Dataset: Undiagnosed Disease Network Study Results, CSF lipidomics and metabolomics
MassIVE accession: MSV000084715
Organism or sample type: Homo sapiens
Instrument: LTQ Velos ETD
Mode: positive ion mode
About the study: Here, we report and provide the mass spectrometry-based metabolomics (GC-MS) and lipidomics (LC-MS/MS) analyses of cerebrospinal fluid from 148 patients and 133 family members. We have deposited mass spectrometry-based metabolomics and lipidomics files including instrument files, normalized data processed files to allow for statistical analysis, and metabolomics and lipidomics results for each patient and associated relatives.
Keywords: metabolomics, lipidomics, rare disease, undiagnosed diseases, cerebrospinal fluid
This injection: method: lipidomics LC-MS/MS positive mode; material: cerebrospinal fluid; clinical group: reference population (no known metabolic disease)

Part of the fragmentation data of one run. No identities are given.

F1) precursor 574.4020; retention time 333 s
+++, > 40 %: 481.0782 / 520.3156 / 524.7004
++, 10–40 %: 416.2760 / 425.2406 / 473.4171 / 502.5791 / 512.4127 / 514.4590 / 539.3199 / 556.3950 / 557.4196 / 565.9215
+, ≤ 10 %: 365.0375 / 381.2680 / 396.2546 / 455.5358 / 481.8814 / 503.4100 / 518.1553 / 521.0891 / 559.3339

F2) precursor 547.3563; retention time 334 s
+++, > 40 %: 487.1780 / 529.2987 / 530.3389
++, 10–40 %: 446.8750 / 488.2817 / 489.2511 / 538.1505 / 539.0082 / 541.1392
+, ≤ 10 %: 196.9101 / 339.3194 / 371.2374 / 431.3176 / 432.3682 / 447.7476 / 454.7561 / 458.5542 / 464.4197 / 503.2642 / 511.3625 / 517.4919 / 542.6125

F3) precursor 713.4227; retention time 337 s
+++, > 40 %: 216.0683 / 298.1505 / 499.2853
++, 10–40 %: 581.3311
+, ≤ 10 %: 159.0734 / 166.1906 / 242.1499 / 367.2198 / 416.1917 / 459.2300 / 525.3480 / 538.2709 / 655.2712 / 657.2679

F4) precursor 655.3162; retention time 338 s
+++, > 40 %: 369.1837 / 543.1924 / 599.2553
++, 10–40 %: 313.1209 / 487.1293 / 655.3182
+, ≤ 10 %: 175.0158 / 181.0266 / 227.0474 / 231.0786 / 283.1101

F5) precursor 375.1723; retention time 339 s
+++, > 40 %: 263.0475 / 319.1101 / 375.1733

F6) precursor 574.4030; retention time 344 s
+++, > 40 %: 133.0863
++, 10–40 %: 102.0676 / 124.0809 / 177.1124
+, ≤ 10 %: 115.0746 / 117.0914 / 131.0706 / 134.0903 / 146.0939 / 155.0992 / 199.1254 / 221.1400 / 350.6518 / 375.1552 / 422.8922 / 505.5684 / 513.9849

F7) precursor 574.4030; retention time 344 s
+++, > 40 %: 520.4796 / 524.7316
++, 10–40 %: 548.1415 / 556.4490 / 557.4240
+, ≤ 10 %: 221.2587 / 273.8475 / 337.4059 / 352.0843 / 366.7332 / 378.8166 / 381.3900 / 396.1361 / 400.4555 / 410.7988 / 411.8693 / 422.7403 / 425.1579 / 433.5267 / 502.8363 / 559.3554 / 566.1630

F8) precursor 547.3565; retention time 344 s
+++, > 40 %: 538.1382
++, 10–40 %: 475.1168 / 487.2248 / 529.2621 / 530.3856 / 538.8250
+, ≤ 10 %: 353.0834 / 475.8304 / 488.2427 / 497.2384 / 503.2334 / 511.3197

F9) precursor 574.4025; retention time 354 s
+++, > 40 %: 481.0509 / 487.3670 / 503.2557 / 524.5904 / 539.3484 / 556.4043
++, 10–40 %: 251.8966 / 355.1645 / 379.3720 / 381.2616 / 396.1724 / 467.3450 / 468.0963 / 481.7906 / 485.3991 / 488.3513 / 502.3306 / 513.3651 / 520.8708 / 557.3611 / 565.4077 / 566.0359

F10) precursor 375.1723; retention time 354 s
+++, > 40 %: 263.0478 / 319.1104 / 375.1737
+, ≤ 10 %: 264.0511 / 320.1141

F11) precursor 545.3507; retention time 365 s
+++, > 40 %: 478.5283 / 489.2065 / 527.3773
++, 10–40 %: 305.9460 / 315.2864 / 444.1685 / 472.4465 / 473.1220 / 487.3101 / 509.4478 / 528.5016 / 533.1061
+, ≤ 10 %: 181.1093 / 314.3289 / 345.2847 / 399.1469 / 427.4333 / 469.2110 / 471.4556 / 485.3933 / 501.2705 / 503.3710

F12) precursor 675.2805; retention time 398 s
+++, > 40 %: 563.1559 / 619.2188
++, 10–40 %: 333.0840 / 389.1469 / 507.0927 / 562.1616
+, ≤ 10 %: 200.9895 / 239.0471 / 277.0209 / 331.0866 / 332.0902 / 388.1530 / 506.0998 / 561.1587 / 618.2245 / 675.2825

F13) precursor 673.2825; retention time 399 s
+++, > 40 %: 561.1581 / 617.2203
++, 10–40 %: 331.0867 / 387.1498 / 505.0951 / 673.2835
+, ≤ 10 %: 198.9927

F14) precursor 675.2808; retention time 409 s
+++, > 40 %: 563.1560 / 619.2190
++, 10–40 %: 333.0842 / 389.1472 / 507.0933 / 675.2833
+, ≤ 10 %: 133.0863 / 200.9897 / 332.0901 / 388.1535 / 506.1000 / 561.1593 / 562.1619 / 618.2248

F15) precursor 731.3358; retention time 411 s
+++, > 40 %: 673.2474
++, 10–40 %: 713.5496 / 714.5591
+, ≤ 10 %: 173.1944 / 545.3033 / 623.7983 / 624.5303 / 671.4704 / 673.9476 / 675.1474 / 709.8087 / 712.8984

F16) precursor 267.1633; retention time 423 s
+++, > 40 %: 169.1273 / 249.1986
++, 10–40 %: 123.1572 / 207.2076 / 209.0956 / 211.2550 / 221.2299 / 225.1735 / 231.2003 / 235.2390
+, ≤ 10 %: 109.1471 / 139.1317 / 155.0677 / 161.1910 / 167.2098 / 177.1615 / 179.2144 / 189.2392 / 191.1971 / 203.2476 / 205.2614 / 248.2411

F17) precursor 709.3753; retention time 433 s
+++, > 40 %: 184.0730 / 597.1217
++, 10–40 %: 91.8582 / 175.0637 / 238.8171 / 281.0285 / 289.1899 / 329.9863 / 336.0488 / 347.3394 / 465.1201 / 472.4521 / 505.9949 / 509.9857 / 511.6535 / 516.5874 / 653.1686 / 665.6559 / 685.4559

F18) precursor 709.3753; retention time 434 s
+++, > 40 %: 649.4808 / 651.4984 / 653.3669 / 691.5955 / 692.5825
++, 10–40 %: 439.1693 / 459.4447 / 461.3288 / 481.1560 / 579.5635 / 609.2136 / 611.4397 / 619.6104 / 624.0948 / 625.2809 / 635.4138 / 650.4255 / 652.7537 / 665.5143 / 666.4969 / 677.6072 / 690.5517

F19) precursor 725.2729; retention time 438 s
+++, > 40 %: 369.0604 / 439.1389
++, 10–40 %: 245.0944 / 312.9976 / 367.0634 / 368.0666 / 438.1453
+, ≤ 10 %: 189.0315 / 250.9820 / 311.0006 / 312.0038 / 383.0763 / 425.1231 / 437.1417 / 613.1476 / 669.2104 / 725.2733

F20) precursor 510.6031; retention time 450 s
+++, > 40 %: 163.1171 / 191.0900 / 192.0961 / 210.1291
++, 10–40 %: 164.1233 / 193.1022
+, ≤ 10 %: 133.0844 / 134.0906 / 150.0855 / 162.1110 / 192.1182 / 209.1227 / 211.1335

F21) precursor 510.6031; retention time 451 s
+++, > 40 %: 210.1158 / 491.6577 / 492.5929
++, 10–40 %: 163.1306 / 191.1119 / 192.0980 / 193.0899
+, ≤ 10 %: 150.1625 / 162.1100 / 164.1624 / 209.2576 / 211.0854 / 462.7392 / 490.7365 / 493.3245

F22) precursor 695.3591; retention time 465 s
+++, > 40 %: 686.7366
++, 10–40 %: 652.6198 / 659.1268 / 687.3774
+, ≤ 10 %: 184.0726 / 185.1996 / 405.4214 / 415.3032 / 440.9782 / 443.1059 / 445.5468 / 456.2932 / 495.2249 / 499.2238 / 637.3785 / 639.3734 / 642.5040 / 654.2095 / 657.5274 / 677.4058 / 679.9538 / 690.2402

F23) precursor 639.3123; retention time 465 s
+++, > 40 %: 583.2501
++, 10–40 %: 526.1846 / 527.1871 / 582.2479 / 639.3137
+, ≤ 10 %: 337.0246 / 338.0280 / 339.0294 / 393.0874 / 394.0909 / 395.0924 / 470.1222 / 471.1241 / 525.1816

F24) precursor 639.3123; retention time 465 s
+++, > 40 %: 582.3836 / 583.1504
++, 10–40 %: 581.7284
+, ≤ 10 %: 526.2286

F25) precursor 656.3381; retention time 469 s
+++, > 40 %: 639.3740
++, 10–40 %: 600.2959
+, ≤ 10 %: 506.3259 / 599.3555 / 638.4625

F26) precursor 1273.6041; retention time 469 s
+++, > 40 %: 581.2445
++, 10–40 %: 393.0874 / 525.1783 / 637.3030
+, ≤ 10 %: 151.9083 / 156.9754 / 180.0675 / 184.1468 / 215.2229 / 259.1140 / 272.1554 / 296.2319 / 321.2827 / 337.0195 / 500.0473 / 508.9172 / 533.5258 / 598.9160 / 746.2114 / 795.4404 / 903.5306 / 1248.8517

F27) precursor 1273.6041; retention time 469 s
+++, > 40 %: 637.3133
++, 10–40 %: 525.2164 / 581.2518
+, ≤ 10 %: 637.9516

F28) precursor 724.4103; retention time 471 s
+++, > 40 %: 637.3773 / 638.4297 / 707.6045
++, 10–40 %: 263.1668 / 303.1879 / 332.3475 / 458.2422 / 459.4474 / 463.3908 / 565.5182 / 592.2215 / 634.8331 / 658.9529 / 664.3422 / 667.3682 / 668.3408 / 675.1857 / 692.6174 / 694.8066 / 697.0609 / 706.5622 / 715.9150

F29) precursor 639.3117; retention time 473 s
+++, > 40 %: 583.2501
++, 10–40 %: 526.1848 / 527.1871 / 582.2477 / 639.3133
+, ≤ 10 %: 337.0242 / 338.0281 / 393.0874 / 394.0905 / 395.0923 / 471.1241

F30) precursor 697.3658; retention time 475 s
+++, > 40 %: 637.2905
++, 10–40 %: 638.3099 / 659.3080 / 688.2682
+, ≤ 10 %: 641.3291 / 660.4339 / 689.0305 / 697.3627

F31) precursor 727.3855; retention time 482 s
+++, > 40 %: 369.1833 / 613.2705 / 669.3337
++, 10–40 %: 557.2073 / 614.2755 / 670.3378
+, ≤ 10 %: 181.0264 / 245.0919 / 283.1100 / 313.1205 / 370.1865 / 469.0969 / 525.1597 / 558.2083 / 727.3885

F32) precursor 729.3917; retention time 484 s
+++, > 40 %: 614.2742 / 615.2765 / 670.3364 / 671.3390
++, 10–40 %: 369.1833 / 370.1869 / 557.2060 / 558.2079 / 613.2686 / 669.3315
+, ≤ 10 %: 132.1430 / 180.9211 / 267.0644 / 312.0513 / 313.1206 / 314.1215 / 371.1889 / 519.3509 / 525.1585 / 530.0080 / 559.2115 / 601.4846

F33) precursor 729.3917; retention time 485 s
+++, > 40 %: 670.3629
++, 10–40 %: 669.4164 / 671.3316

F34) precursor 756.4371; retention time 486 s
+++, > 40 %: 613.2709 / 669.3339
++, 10–40 %: 133.0864 / 369.1830 / 756.4373
+, ≤ 10 %: 177.1133 / 190.8270 / 313.3295 / 320.0233 / 357.1083 / 423.2662 / 429.5196 / 469.0430 / 469.0811 / 505.1510 / 557.2085 / 608.6251 / 622.0427

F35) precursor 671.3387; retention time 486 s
+++, > 40 %: 369.1838 / 370.1869 / 558.2115 / 614.2742 / 615.2765
++, 10–40 %: 181.0265 / 283.1101 / 284.1134 / 313.1208 / 314.1242 / 371.1895 / 557.2079 / 559.2138 / 613.2695 / 671.3395
+, ≤ 10 %: 182.0299 / 189.0315 / 227.0475 / 245.0944 / 246.0975 / 315.1263 / 502.1497

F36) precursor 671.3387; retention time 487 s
+++, > 40 %: 614.4008
++, 10–40 %: 613.7521 / 615.1940
+, ≤ 10 %: 369.2506 / 370.2279 / 558.2633

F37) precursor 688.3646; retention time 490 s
+++, > 40 %: 671.3892
++, 10–40 %: 670.7477
+, ≤ 10 %: 470.1606 / 503.4264 / 628.4277 / 629.5014 / 645.4744 / 653.4167

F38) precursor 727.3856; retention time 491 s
+++, > 40 %: 613.2697 / 669.3326
++, 10–40 %: 369.1834 / 557.2065
+, ≤ 10 %: 124.9400 / 213.9202 / 313.1216 / 387.6621 / 400.1951 / 511.4789 / 626.6415 / 696.4695

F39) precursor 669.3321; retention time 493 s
+++, > 40 %: 369.1836 / 557.2074 / 613.2704 / 669.3337
++, 10–40 %: 181.0264 / 283.1099 / 313.1208
+, ≤ 10 %: 189.0318 / 227.0473 / 245.0943 / 339.1724 / 353.1883 / 383.1993 / 501.1452

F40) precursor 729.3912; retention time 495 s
+++, > 40 %: 670.3657 / 671.3575
++, 10–40 %: 669.3794
+, ≤ 10 %: 711.5484

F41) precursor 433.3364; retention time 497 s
+++, > 40 %: 163.1172 / 205.1057 / 206.1117 / 223.1386
++, 10–40 %: 162.1110 / 373.3162
+, ≤ 10 %: 133.0844 / 133.1085 / 134.0907 / 136.1063 / 163.0952 / 164.1012 / 173.0791 / 190.1060 / 191.1122 / 192.0964 / 204.0996 / 372.3102 / 414.3204 / 415.3299

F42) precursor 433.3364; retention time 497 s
+++, > 40 %: 223.1384 / 401.2905
++, 10–40 %: 205.1178 / 206.0945 / 373.2779 / 400.2896 / 415.3590
+, ≤ 10 %: 163.0953 / 372.3093 / 414.3435

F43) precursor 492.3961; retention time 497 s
+++, > 40 %: 281.2479 / 433.2720
++, 10–40 %: 90.8720 / 130.1213 / 156.0912 / 208.7942 / 211.1197 / 270.3341 / 338.7893 / 376.7070 / 391.3462

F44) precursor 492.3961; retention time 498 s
+++, > 40 %: 433.2700 / 434.3459 / 447.3941 / 473.5326 / 474.4019 / 475.4029
++, 10–40 %: 123.1078 / 311.2713 / 318.3349 / 323.2340 / 372.9221 / 403.9514 / 407.2742 / 416.1358 / 431.4271 / 432.3176 / 435.2977 / 445.7766 / 457.0990
+, ≤ 10 %: 336.1837 / 418.3125 / 449.0931

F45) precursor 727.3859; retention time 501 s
+++, > 40 %: 427.1886 / 669.3323 / 671.2759
++, 10–40 %: 239.0325 / 371.1258 / 613.2686 / 615.2144
+, ≤ 10 %: 101.0061 / 133.0861 / 137.0600 / 140.8636 / 164.1059 / 200.9548 / 204.7798 / 293.3342 / 358.7472 / 369.1833 / 444.1569 / 661.6076 / 708.0554

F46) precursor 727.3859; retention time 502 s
+++, > 40 %: 669.3962 / 671.3133
++, 10–40 %: 427.1971
+, ≤ 10 %: 428.0886 / 539.3047 / 639.4309 / 642.5460 / 643.3287 / 655.2288 / 667.3368 / 668.2606 / 670.3032 / 672.0961 / 682.9514 / 691.5064 / 695.5199 / 709.4482 / 710.5369

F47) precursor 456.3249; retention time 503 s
+++, > 40 %: 371.2280 / 438.3422 / 439.2485
++, 10–40 %: 271.0667 / 324.2175 / 325.2822 / 369.3008 / 393.2852 / 396.1353 / 397.1834 / 398.1492 / 411.3535 / 421.2106

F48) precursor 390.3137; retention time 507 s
+++, > 40 %: 336.3363 / 354.3346
++, 10–40 %: 372.2523
+, ≤ 10 %: 319.2888

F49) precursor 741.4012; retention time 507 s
+++, > 40 %: 683.3483
++, 10–40 %: 369.1829 / 627.2853 / 741.3978
+, ≤ 10 %: 571.2144 / 599.2568

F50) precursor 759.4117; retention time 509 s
+++, > 40 %: 283.2635 / 401.2096
++, 10–40 %: 245.0938 / 284.2668 / 701.3587
+, ≤ 10 %: 133.0862 / 177.1129 / 241.0631 / 301.1574 / 371.2002

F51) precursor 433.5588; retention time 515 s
+++, > 40 %: 133.0833
+, ≤ 10 %: 114.0664 / 133.1079

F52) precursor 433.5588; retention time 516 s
+++, > 40 %: 133.1090
+, ≤ 10 %: 114.0973 / 134.0675 / 223.2253 / 401.4174 / 416.3074

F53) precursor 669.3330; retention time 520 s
+++, > 40 %: 369.1844 / 557.2086 / 613.2717
++, 10–40 %: 181.0269 / 283.1107 / 313.1215 / 370.1875 / 558.2121 / 614.2759 / 669.3351
+, ≤ 10 %: 189.0320 / 227.0481 / 245.0950 / 314.1250 / 339.1736 / 353.1896 / 383.2000 / 501.1464

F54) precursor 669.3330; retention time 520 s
+++, > 40 %: 613.3713
++, 10–40 %: 369.3632 / 557.2778

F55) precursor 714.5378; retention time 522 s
+++, > 40 %: 669.3708 / 697.4919
++, 10–40 %: 283.2789
+, ≤ 10 %: 415.3170 / 613.2879

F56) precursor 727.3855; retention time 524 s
+++, > 40 %: 669.4767
++, 10–40 %: 651.4742 / 719.2139
+, ≤ 10 %: 192.1002 / 267.3067 / 359.8607 / 377.4214 / 467.4538 / 493.4629 / 538.2944 / 539.4554 / 546.9999 / 564.3754 / 595.3818 / 607.6021 / 610.3709 / 613.3081 / 628.5543 / 635.2961 / 642.4666 / 671.2899 / 709.4843

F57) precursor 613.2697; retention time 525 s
+++, > 40 %: 313.1208 / 557.2076
++, 10–40 %: 283.1101 / 369.1838 / 613.2708
+, ≤ 10 %: 181.0265 / 189.0317 / 227.0476 / 239.0476 / 245.0945 / 257.0581 / 297.1260 / 327.1363 / 501.1454

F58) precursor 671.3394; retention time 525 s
+++, > 40 %: 369.1837 / 370.1868 / 558.2113 / 614.2740 / 615.2766
++, 10–40 %: 181.0265 / 313.1209 / 314.1243 / 371.1894 / 557.2079 / 559.2141 / 613.2696 / 671.3395
+, ≤ 10 %: 182.0299 / 189.0318 / 245.0946 / 246.0976 / 283.1100 / 284.1135 / 315.1261 / 384.2026 / 502.1493

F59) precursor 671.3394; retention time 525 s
+++, > 40 %: 614.3135
++, 10–40 %: 613.6132 / 615.1392
+, ≤ 10 %: 369.1779 / 370.1726 / 558.2110 / 653.3798

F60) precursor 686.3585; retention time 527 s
+++, > 40 %: 669.3014
++, 10–40 %: 431.2257 / 459.2206 / 496.4460 / 626.2460 / 641.3117
+, ≤ 10 %: 307.1273 / 343.3747 / 430.3071 / 457.9488 / 477.3255 / 478.0694 / 557.8994 / 601.4810 / 627.5594 / 628.5193 / 629.3166 / 631.5789 / 651.5305 / 654.4176 / 667.3809 / 670.0331

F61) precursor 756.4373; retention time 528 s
+++, > 40 %: 669.3661
++, 10–40 %: 613.2501 / 707.5563 / 713.5515 / 738.5731
+, ≤ 10 %: 538.3108 / 653.0612 / 670.5960 / 671.4922 / 691.4812 / 692.3211 / 693.4016 / 695.3516 / 696.5012 / 697.6069 / 698.4700 / 699.3912 / 700.5060 / 721.6978 / 737.5394 / 739.4860 / 747.5142

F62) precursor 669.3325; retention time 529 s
+++, > 40 %: 369.1835 / 557.2072 / 613.2703
++, 10–40 %: 181.0265 / 283.1100 / 313.1208 / 669.3334
+, ≤ 10 %: 189.0315 / 227.0473 / 245.0944 / 297.1259 / 339.1732 / 353.1887 / 383.1994 / 501.1450

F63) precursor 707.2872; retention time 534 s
+++, > 40 %: 184.0737 / 649.4044 / 707.2863
+, ≤ 10 %: 185.0778 / 303.0770 / 426.8279 / 451.1724 / 465.1227 / 571.5236 / 666.0244 / 671.3382 / 689.2982
